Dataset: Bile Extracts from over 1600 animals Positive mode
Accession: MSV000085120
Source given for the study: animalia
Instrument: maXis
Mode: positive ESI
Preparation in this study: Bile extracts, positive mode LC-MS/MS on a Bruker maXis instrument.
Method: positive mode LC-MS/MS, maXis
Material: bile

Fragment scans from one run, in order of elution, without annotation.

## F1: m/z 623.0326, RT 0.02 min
623.034 100
540.007 99
477.990 39
558.018 34
475.995 23
455.986 20
393.971 20
413.975 17
415.969 14
331.956 12
541.008 12
351.961 9
457.983 8
289.944 6
287.949 5
329.960 5
373.965 5
353.958 5

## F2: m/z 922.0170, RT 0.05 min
922.016 100
248.959 3
274.954 3
622.045 3
758.885 2

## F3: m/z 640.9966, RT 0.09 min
602.036 100
603.029 58
320.069 29
541.000 29
555.897 27

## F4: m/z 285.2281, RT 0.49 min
143.121 100
152.060 27
144.106 24
143.085 8
153.045 7
155.058 7

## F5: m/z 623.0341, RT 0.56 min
540.007 100
623.033 88
477.990 36
558.013 31
393.971 24
455.989 21
475.994 21
415.972 15
413.978 14
331.955 12
351.961 10
541.013 9
289.944 7
291.941 7
395.966 6
457.984 6
373.962 6
333.953 6

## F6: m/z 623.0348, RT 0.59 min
540.006 100
623.035 76
558.014 35
477.989 35
475.996 22
393.970 21
455.986 17
413.978 16
541.010 13
415.971 12
331.953 11
289.942 10
351.956 8
457.978 7
269.932 5
353.955 5
329.961 5
287.944 5

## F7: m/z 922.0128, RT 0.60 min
922.015 100
268.095 6
468.034 6
823.212 5
354.819 5
140.072 5
463.042 5
529.230 5
391.039 4
376.051 4
454.927 4
677.064 4

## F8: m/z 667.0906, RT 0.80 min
622.033 100
623.024 17
622.981 11
621.922 10
540.002 6
621.834 5

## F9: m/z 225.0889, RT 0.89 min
136.080 100
119.053 43
123.049 32
147.047 12
165.059 11
137.083 11
120.055 9
95.053 9
107.054 5
124.054 5

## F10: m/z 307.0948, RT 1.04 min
137.065 100
165.060 64
126.025 26
164.074 24
136.066 18
246.044 17
290.073 16
167.078 13
138.069 10
139.077 10
274.047 10
109.073 9
165.024 8
138.029 8
121.075 7
210.085 7
234.087 7
168.035 7

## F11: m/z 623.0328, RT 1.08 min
540.004 100
623.030 92
477.991 39
558.016 34
393.971 27
475.993 26
455.986 20
413.973 17
415.971 16
331.954 15
541.005 10
289.946 8
351.959 8
457.977 8
353.955 6
478.988 6
373.964 5
290.926 5

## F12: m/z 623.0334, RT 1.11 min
540.007 100
623.032 77
477.989 37
558.017 33
393.972 28
475.992 24
455.987 18
413.978 15
415.973 14
541.017 12
331.955 10
289.947 8
351.957 8
457.978 6
373.967 6
287.950 6
329.960 5
478.990 5

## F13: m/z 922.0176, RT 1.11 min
922.014 100
175.122 10
241.128 4
344.065 4
333.088 4
130.075 4
626.223 4
350.012 4
790.009 3
394.167 3
182.086 3

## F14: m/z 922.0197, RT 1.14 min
922.016 100
175.121 8
790.004 5
316.128 4
789.986 4
454.917 3
383.159 3

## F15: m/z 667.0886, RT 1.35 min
622.027 100
540.012 15
623.041 14
621.943 13
558.026 9
477.990 4

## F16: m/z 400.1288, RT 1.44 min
382.115 100
217.122 43
400.125 32
383.121 31
364.113 21
239.104 15
384.113 12
148.009 12
328.072 11
328.043 10
365.101 10
398.106 10
380.101 10
358.082 10
240.031 9
346.052 9
255.097 9
327.072 9

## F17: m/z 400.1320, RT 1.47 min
382.113 100
217.127 39
364.111 35
383.116 29
148.007 28
384.111 20
255.099 15
328.073 15
398.102 14
149.104 14
340.044 14
340.068 11
365.108 10
347.083 9
257.113 9
239.092 9
330.048 8
380.092 8

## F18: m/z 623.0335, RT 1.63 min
540.005 100
623.032 93
477.988 41
558.016 34
475.993 26
393.972 24
455.983 20
413.979 16
415.974 16
541.008 16
331.951 10
351.959 10
289.943 9
291.942 6
333.953 6
353.953 6
457.980 6
269.940 5

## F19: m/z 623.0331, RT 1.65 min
623.034 100
540.007 98
477.991 42
558.019 36
393.968 24
475.995 23
455.989 23
413.976 16
415.974 16
331.951 14
541.006 13
351.959 10
289.943 8
559.020 7
457.985 7
478.987 6
395.968 5
329.959 5

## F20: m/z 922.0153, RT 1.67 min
922.012 100
338.068 3
316.054 3
631.186 3
330.130 3
570.100 3

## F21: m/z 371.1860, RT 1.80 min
197.090 100
154.084 32
233.098 29
207.117 23
206.134 12
300.177 12
303.171 10
274.185 10
208.121 10
205.129 10
198.098 10
250.131 10
232.119 9
214.103 8
197.061 8
286.180 8
175.072 8
234.096 8

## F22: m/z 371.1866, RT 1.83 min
197.091 100
154.088 31
233.100 27
207.122 26
232.115 14
303.172 13
197.049 12
287.148 9
234.089 9
233.059 8
274.178 8
272.182 8
249.137 8
154.066 7
311.155 7
322.183 7
189.118 7
288.913 7

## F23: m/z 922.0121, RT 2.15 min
922.004 100
338.064 4
156.048 4
670.113 4
339.080 3
268.132 3
865.991 3

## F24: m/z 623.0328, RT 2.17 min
540.006 100
623.031 94
477.990 40
558.018 37
393.970 26
475.993 22
455.989 21
413.974 16
331.956 13
415.972 12
541.010 12
351.959 9
289.942 8
457.980 7
329.960 6
353.954 5
478.984 5
373.964 5

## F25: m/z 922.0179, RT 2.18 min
922.015 100
677.984 4
316.080 3
789.986 3
338.063 3
663.227 3
752.144 3
333.040 3
591.104 3
631.153 3
347.175 3

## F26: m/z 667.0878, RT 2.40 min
622.028 100
623.031 14
539.992 11
621.914 8
217.125 7
624.044 5
624.006 5
477.992 4

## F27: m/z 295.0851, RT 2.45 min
137.063 100
125.066 49
138.069 13
179.110 13
127.045 11
143.088 10
109.068 9
197.124 7
161.098 6
97.069 5
133.099 5
99.050 5
109.105 5

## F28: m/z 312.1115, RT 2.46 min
137.063 100
125.065 71
179.109 44
197.119 33
127.046 20
120.086 16
126.027 15
128.043 14
143.086 14
161.098 14
180.117 9
109.072 9
198.127 9
107.060 9
133.107 8
117.068 7
138.070 7
181.083 7

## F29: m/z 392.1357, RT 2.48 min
175.115 100
203.108 78
149.025 35
231.102 28
185.101 18
204.111 16
176.116 11
175.072 7
222.117 6
221.116 6
110.079 5
213.096 5
231.064 4
150.037 4

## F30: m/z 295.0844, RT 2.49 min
137.065 100
125.063 17
179.110 17
151.076 14
109.074 12
133.103 11
127.044 9
137.034 8
188.073 8
216.065 8
161.096 7
108.021 7
123.086 7
105.071 7
138.066 6
260.080 6
105.042 6
197.107 5

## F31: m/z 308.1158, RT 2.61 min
137.100 100
165.094 71
126.027 43
123.085 33
262.112 18
109.105 18
138.102 15
95.092 15
166.097 9
147.086 6
263.120 5
108.015 4

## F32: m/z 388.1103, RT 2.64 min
126.027 100
123.121 32
165.133 19
105.074 19
147.120 16
121.108 14
290.141 12
137.141 10
109.070 10
119.088 8
148.120 8
220.070 7
149.026 7
95.092 7
108.014 6
125.998 6
208.058 5
128.027 5

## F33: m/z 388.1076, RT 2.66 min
126.026 100
123.120 44
147.120 41
165.130 38
105.078 26
121.108 18
137.140 15
123.087 14
95.092 13
290.145 10
108.017 8
119.093 8
109.069 8
107.090 7
149.025 6
222.083 6
109.107 6
327.079 6

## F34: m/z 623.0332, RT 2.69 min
540.007 100
623.031 97
477.990 44
558.018 33
475.993 23
455.989 23
393.967 22
413.976 14
415.973 13
541.009 12
331.950 12
351.961 10
457.983 8
289.943 7
478.984 7
125.998 7
287.947 7
373.965 6

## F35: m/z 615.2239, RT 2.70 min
165.094 100
308.114 34
262.111 30
126.026 28
290.110 18
166.100 10
137.101 10
123.087 7
167.112 7
290.081 6
309.114 6
308.070 6
201.108 6
310.119 5
292.117 4
263.115 4
163.074 4
248.093 4

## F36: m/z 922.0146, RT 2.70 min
922.015 100
330.101 14
308.114 13
352.084 9
165.090 6
352.042 6
262.106 5
410.094 4
309.114 4
546.211 4
430.225 4
339.944 3
95.089 3
213.081 3
509.980 3
459.185 3

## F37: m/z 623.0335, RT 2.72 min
540.006 100
623.030 80
477.988 41
558.014 33
393.971 24
475.993 24
455.986 22
413.976 16
415.971 15
331.955 14
541.010 12
351.959 9
289.945 8
269.939 7
457.985 6
311.947 5
559.018 5
290.930 5

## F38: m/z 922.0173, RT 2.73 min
922.020 100
308.111 6
677.947 5
312.118 5
294.118 5
611.255 4
789.986 4
316.062 4
330.092 4
279.109 4
205.087 4
308.065 4
160.008 3

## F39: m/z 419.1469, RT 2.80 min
152.074 100
319.098 13
234.113 10
194.084 8
180.072 7
126.023 6
153.076 5
401.140 5
162.068 4
152.015 4

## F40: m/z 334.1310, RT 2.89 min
163.115 100
191.109 87
135.120 72
145.103 16
107.091 16
121.107 15
164.116 12
192.110 11
136.125 8
119.091 6
135.078 6
146.109 6
121.069 6

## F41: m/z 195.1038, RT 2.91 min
137.064 100
109.071 33
107.054 21
138.067 15
135.048 14
137.029 11
117.078 11
133.106 9
109.110 7
154.071 7
121.077 6
99.053 6
122.074 6
135.014 6
103.060 5
117.000 5
127.068 5
110.063 5

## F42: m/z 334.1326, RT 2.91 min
163.115 100
135.121 57
191.108 44
145.105 26
107.091 12
121.069 10
135.082 9
148.015 8
206.117 8
191.074 8
332.097 7
273.169 6
192.113 5
164.123 5
105.077 5
161.094 5
131.088 5
148.083 5

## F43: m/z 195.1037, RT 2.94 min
137.063 100
109.066 19
135.049 18
138.066 17
135.023 6
127.039 6
137.112 5
125.066 5
107.036 5
104.053 5
117.076 4
144.027 4

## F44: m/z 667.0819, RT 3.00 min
622.031 100
623.040 23
539.986 12
622.983 7
302.106 7
177.037 5
557.994 5
344.127 4

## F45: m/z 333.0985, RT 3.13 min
189.129 100
217.123 45
147.083 43
163.080 35
137.063 34
161.138 28
119.091 23
171.119 23
190.130 16
135.090 16
147.121 14
148.087 14
199.119 13
161.110 13
133.110 12
135.076 12
133.067 11
143.090 11

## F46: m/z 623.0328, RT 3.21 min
540.006 100
623.032 94
477.990 39
558.014 37
475.993 25
393.968 23
455.989 17
413.977 14
415.973 14
331.957 13
541.011 12
457.983 8
289.941 8
351.957 8
353.958 6
395.964 6
269.940 6
478.986 5

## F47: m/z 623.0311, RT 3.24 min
540.007 100
623.032 86
477.992 42
558.018 33
475.993 24
393.968 24
455.989 20
413.975 15
415.972 13
331.955 12
541.009 12
351.960 9
289.944 7
457.983 7
353.955 6
395.967 5
291.942 5
125.996 5

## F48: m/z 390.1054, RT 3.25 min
348.116 100
149.029 39
349.108 26
332.127 21
366.128 20
330.100 19
350.122 15
242.004 14
350.153 14
190.957 13
285.098 12
267.091 10
137.063 9
333.019 8
253.071 8
276.086 8
297.032 8
365.047 7

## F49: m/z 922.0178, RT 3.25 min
922.019 100
790.022 5
338.133 4
698.640 4
907.041 4
433.952 4
759.326 4
244.136 3
496.302 3
658.351 3
806.286 3
658.709 3
565.146 3
529.177 3
161.096 3
677.966 3
610.156 3
599.248 3

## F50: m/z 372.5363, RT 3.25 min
332.142 100
333.138 35
314.127 35
255.111 28
367.090 26
350.145 26
348.131 25
332.070 23
334.138 22
271.124 16
349.071 16
350.104 16
348.094 13
109.071 13
269.109 11
344.139 11
226.009 11
346.094 11

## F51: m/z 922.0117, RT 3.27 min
922.018 100
161.137 4
100.054 4
766.703 3
355.153 3
758.101 3
703.079 3
273.091 3
709.147 3
855.082 3
733.423 3
467.198 3
738.080 3
700.221 3
731.480 3

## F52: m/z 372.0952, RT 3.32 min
370.064 100
269.071 54
372.094 21
251.063 13
352.049 12
199.988 12
278.066 10
354.085 9
270.072 9
218.001 7
233.052 7
306.101 6
335.053 6
292.080 6
255.100 6
247.936 5
253.089 5
369.972 5

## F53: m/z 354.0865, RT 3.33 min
354.084 100
253.090 68
262.093 24
254.093 21
344.064 16
336.072 12
255.089 10
148.006 8
263.087 7
147.119 6
345.085 6
269.138 6
298.068 6
175.114 5
264.095 5
235.085 5
327.076 5
258.072 5

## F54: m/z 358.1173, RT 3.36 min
358.116 100
294.048 54
276.040 48
340.107 21
316.106 18
148.007 15
186.061 13
334.109 11
295.054 11
278.041 9
258.028 8
184.018 8
248.114 8
342.107 7
277.040 7
296.038 6
269.121 6
126.027 6

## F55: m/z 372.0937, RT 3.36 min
199.992 100
285.103 86
217.998 42
284.118 40
348.118 35
181.980 29
163.972 24
243.093 24
346.102 24
328.090 19
266.107 15
370.066 15
225.078 15
267.096 15
356.097 14
135.122 13
310.028 13
282.098 12

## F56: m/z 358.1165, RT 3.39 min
358.116 100
242.003 58
294.055 46
342.105 34
340.099 28
259.126 22
276.030 22
332.088 22
241.121 19
356.096 19
184.013 18
272.983 18
223.993 18
338.096 17
199.992 16
171.116 16
271.090 14
149.093 14

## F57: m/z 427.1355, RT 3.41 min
384.079 100
402.092 73
368.098 32
360.044 29
386.085 18
386.110 16
403.079 16
385.084 16
199.990 13
366.074 13
404.086 13
425.115 11
342.002 10
332.184 10
350.069 10
95.084 9
342.041 9
265.082 9

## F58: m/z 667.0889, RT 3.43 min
622.026 100
623.035 17
540.008 14
558.014 5
624.038 4

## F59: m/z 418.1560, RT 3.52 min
400.144 100
418.157 97
242.001 40
401.150 27
334.100 18
382.127 15
392.103 10
393.102 9
260.011 8
374.100 8
402.137 7
129.110 7
375.103 7
416.133 7
400.051 6
199.991 6
402.111 6
243.005 6

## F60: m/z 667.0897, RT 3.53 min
622.032 100
623.022 14
418.163 12
621.900 5

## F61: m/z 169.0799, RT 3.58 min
169.080 100
115.059 11
142.067 3
116.056 1
140.053 1
141.060 1

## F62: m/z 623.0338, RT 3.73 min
540.007 100
623.031 95
477.990 49
558.016 29
393.971 24
455.987 22
475.994 21
413.977 17
415.970 16
331.953 13
541.011 12
351.959 11
289.944 10
290.929 8
457.981 7
478.978 7
329.960 7
287.951 6

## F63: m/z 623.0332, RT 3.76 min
540.005 100
623.034 93
477.989 35
558.016 35
475.992 25
393.969 23
455.988 19
413.977 19
415.973 16
331.956 13
541.013 13
351.963 10
289.946 7
457.986 7
290.931 6
373.964 6
395.965 5
204.978 5

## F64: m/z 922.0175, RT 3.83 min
922.012 100
344.135 12
429.289 7
467.336 7
229.160 7
295.190 6
392.152 5
129.109 5
182.130 5
296.122 5
351.166 5
400.303 5
431.313 5
345.160 5
258.221 5
237.156 5
304.121 4
377.148 4

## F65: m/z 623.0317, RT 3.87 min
540.005 100
623.032 98
477.989 37
558.016 36
475.994 23
393.970 21
455.987 19
413.976 14
415.970 13
541.010 11
331.954 11
351.960 8
289.945 7
457.984 6
269.939 5
478.985 4
290.927 4
559.021 4

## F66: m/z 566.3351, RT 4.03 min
415.318 100
397.310 37
433.330 32
416.322 28
253.196 27
379.297 12
398.312 11
434.333 9
281.227 9
159.107 7
255.207 5
451.342 5
213.167 5
469.350 5
361.283 4
215.180 4

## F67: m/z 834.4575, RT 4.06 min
433.331 100
415.320 90
469.353 42
491.333 33
434.333 31
416.321 28
473.324 28
451.338 22
566.335 19
571.290 19
486.380 19
513.285 18
470.357 14
549.306 12
531.299 11
492.340 11
495.274 9
397.311 9

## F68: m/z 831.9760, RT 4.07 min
433.331 100
415.320 94
469.350 53
491.333 31
416.323 27
434.332 26
473.324 25
451.340 25
566.335 25
486.378 23
513.287 19
470.353 16
549.310 15
571.290 14
495.277 13
531.295 11
397.309 11
492.336 10

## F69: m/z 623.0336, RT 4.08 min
540.007 100
623.032 93
477.990 39
558.017 35
475.993 25
455.985 22
393.970 20
415.974 15
413.978 13
541.008 13
331.954 12
351.962 10
289.944 7
457.984 7
269.940 5
478.984 5
395.970 5
291.937 5

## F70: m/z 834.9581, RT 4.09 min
433.330 100
415.319 100
469.351 43
491.335 39
434.335 34
473.323 30
416.323 29
451.340 22
566.334 22
513.286 19
571.292 19
486.376 16
470.354 15
549.308 12
531.299 10
397.310 10
474.328 10
492.338 10

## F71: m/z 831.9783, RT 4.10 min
433.331 100
415.319 94
469.351 57
491.333 34
434.333 32
451.341 26
416.321 26
566.336 24
473.324 22
486.378 20
513.286 18
571.292 15
470.353 13
549.310 13
397.308 12
492.337 9
495.272 9
452.347 9

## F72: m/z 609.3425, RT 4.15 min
415.321 100
433.330 44
397.308 36
416.319 34
253.196 24
379.295 11
434.332 11
281.232 10
398.310 9
213.171 7
417.324 7
159.106 6
255.213 6
215.184 6
281.201 5
297.256 4
254.191 4
323.272 4

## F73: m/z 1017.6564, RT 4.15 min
415.320 100
433.329 71
416.324 23
434.330 21
469.349 18
451.341 17
397.302 13
398.313 8
379.301 7
937.676 6
159.100 6
417.320 5
435.332 5
513.298 5
253.204 4

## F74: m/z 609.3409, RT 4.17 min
415.318 100
397.310 37
433.329 32
416.323 28
253.195 21
379.297 13
398.306 12
434.331 11
159.106 9
215.179 6
281.226 6
213.167 5
131.079 5
161.134 5
323.266 5
255.206 4
269.188 4
254.198 4
